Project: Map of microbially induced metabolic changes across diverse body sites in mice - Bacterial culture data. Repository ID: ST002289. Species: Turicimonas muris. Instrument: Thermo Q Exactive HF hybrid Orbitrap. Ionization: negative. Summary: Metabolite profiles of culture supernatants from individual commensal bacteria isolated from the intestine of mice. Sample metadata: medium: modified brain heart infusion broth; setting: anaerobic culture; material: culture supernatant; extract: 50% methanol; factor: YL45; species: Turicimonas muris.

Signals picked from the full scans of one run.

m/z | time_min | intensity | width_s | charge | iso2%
385.255 | 8.40 | 1.7e4 | 3 | - | -
335.132 | 8.40 | 1.3e4 | 4 | - | -
291.022 | 8.40 | 1.3e4 | 9 | - | -
100.914 | 8.40 | 1.2e4 | 7 | - | -
288.119 | 8.40 | 1.2e4 | 5 | - | -
597.198 | 8.40 | 9.9e3 | 16 | - | -
214.048 | 8.41 | 8.1e4 | 2 | - | -
100.926 | 8.41 | 5.6e4 | 6 | - | -
284.135 | 8.41 | 5.2e4 | 2 | - | -
346.054 | 8.41 | 2.1e4 | 4 | - | -
660.308 | 8.41 | 2.0e4 | 4 | - | -
566.748 | 8.41 | 1.7e4 | 4 | - | -
273.069 | 8.41 | 1.7e4 | 3 | - | -
83.930 | 8.41 | 1.5e4 | 12 | - | -
429.197 | 8.42 | 2.7e4 | 4 | 1 | -
461.187 | 8.42 | 2.2e4 | 5 | 1 | -
586.281 | 8.42 | 1.9e4 | 4 | - | -
559.268 | 8.42 | 1.4e4 | 4 | - | -
318.129 | 8.42 | 1.3e4 | 6 | - | -
171.006 | 8.44 | 1.4e4 | 5 | - | -
115.897 | 8.44 | 1.3e4 | 8 | - | -
502.213 | 8.44 | 9.0e3 | 3 | - | -
746.352 | 8.45 | 6.6e4 | 3 | 1 | -
117.918 | 8.45 | 6.2e4 | 8 | - | -
210.087 | 8.45 | 5.5e4 | 4 | - | -
357.249 | 8.45 | 4.6e4 | 5 | 1 | -
366.213 | 8.45 | 4.5e4 | 3 | - | -
332.145 | 8.45 | 4.1e4 | 3 | - | -
403.181 | 8.45 | 3.1e4 | 3 | - | -
550.213 | 8.45 | 1.7e4 | 4 | 1 | -
676.303 | 8.45 | 1.3e4 | 3 | - | -
262.019 | 8.45 | 9.0e3 | 20 | - | -
296.085 | 8.45 | 8.6e3 | 2 | - | -
393.151 | 8.46 | 5.9e4 | 2 | - | -
549.165 | 8.46 | 5.4e4 | 4 | 1 | -
203.066 | 8.46 | 3.4e4 | 3 | - | -
432.184 | 8.46 | 3.0e4 | 2 | 1 | -
503.159 | 8.46 | 2.4e4 | 4 | - | -
464.122 | 8.46 | 1.4e4 | 3 | - | -
435.234 | 8.46 | 1.3e4 | 3 | - | -
161.056 | 8.47 | 7.0e4 | 4 | - | -
246.108 | 8.47 | 5.9e4 | 3 | - | -
260.087 | 8.47 | 3.1e4 | 3 | - | -
100.914 | 8.47 | 1.8e4 | 14 | - | -
722.297 | 8.47 | 1.8e4 | 2 | - | -
373.171 | 8.47 | 1.6e4 | 3 | - | -
433.192 | 8.47 | 1.6e4 | 3 | - | -
594.250 | 8.47 | 1.1e4 | 8 | 1 | -
414.270 | 8.47 | 8.1e3 | 3 | - | -
547.224 | 8.49 | 4.4e4 | 2 | - | -
487.213 | 8.49 | 3.4e4 | 3 | - | -
320.171 | 8.49 | 2.8e4 | 3 | - | -
346.124 | 8.49 | 2.6e4 | 4 | - | -
460.203 | 8.49 | 2.1e4 | 3 | - | -
385.171 | 8.49 | 1.8e4 | 3 | - | -
526.249 | 8.49 | 1.0e4 | 3 | - | -
147.926 | 8.49 | 9.1e3 | 23 | - | -
223.907 | 8.49 | 8.2e3 | 8 | - | -
100.926 | 8.50 | 5.4e4 | 14 | - | -
253.129 | 8.50 | 4.5e4 | 2 | - | -
704.326 | 8.50 | 3.8e4 | 2 | - | -
338.182 | 8.50 | 3.3e4 | 4 | 1 | -
119.924 | 8.50 | 2.2e4 | 20 | - | -
368.192 | 8.50 | 1.7e4 | 4 | - | -
414.197 | 8.50 | 1.7e4 | 3 | - | -
115.944 | 8.50 | 1.4e4 | 11 | - | -
357.176 | 8.50 | 1.3e4 | 6 | - | -
357.224 | 8.50 | 1.3e4 | 5 | - | -
146.927 | 8.50 | 1.3e4 | 10 | - | -
134.865 | 8.50 | 1.1e4 | 5 | - | -
587.266 | 8.50 | 7.9e3 | 4 | - | -
355.233 | 8.50 | 7.7e3 | 5 | - | -
259.103 | 8.51 | 6.1e4 | 2 | - | -
395.203 | 8.51 | 4.8e4 | 3 | - | -
324.166 | 8.51 | 2.5e4 | 4 | - | -
373.207 | 8.51 | 1.9e4 | 2 | - | -
115.897 | 8.51 | 1.5e4 | 8 | - | -
311.036 | 8.51 | 1.3e4 | 3 | - | -
262.103 | 8.51 | 1.2e4 | 3 | - | -
341.145 | 8.51 | 9.1e3 | 4 | - | -
273.119 | 8.51 | 8.2e3 | 2 | - | -
144.891 | 8.51 | 7.9e3 | 23 | - | -
329.218 | 8.52 | 2.9e4 | 4 | 1 | -
326.168 | 8.52 | 2.4e4 | 3 | - | -
343.233 | 8.52 | 2.1e4 | 3 | - | -
202.082 | 8.52 | 2.0e4 | 4 | - | -
132.030 | 8.52 | 1.7e4 | 20 | - | -
524.245 | 8.54 | 5.6e4 | 2 | - | -
117.928 | 8.54 | 4.8e4 | 14 | - | -
358.106 | 8.54 | 3.6e4 | 4 | 1 | -
343.208 | 8.54 | 1.8e4 | 5 | - | -
285.101 | 8.54 | 1.4e4 | 4 | - | -
396.187 | 8.54 | 1.2e4 | 3 | - | -
433.155 | 8.54 | 1.1e4 | 3 | - | -
346.054 | 8.54 | 1.0e4 | 4 | - | -
173.944 | 8.54 | 8.2e3 | 21 | - | -
257.124 | 8.55 | 4.3e4 | 5 | - | -
136.891 | 8.55 | 3.9e4 | 10 | - | -
258.108 | 8.55 | 2.3e4 | 3 | - | -
559.234 | 8.55 | 1.8e4 | 4 | - | -
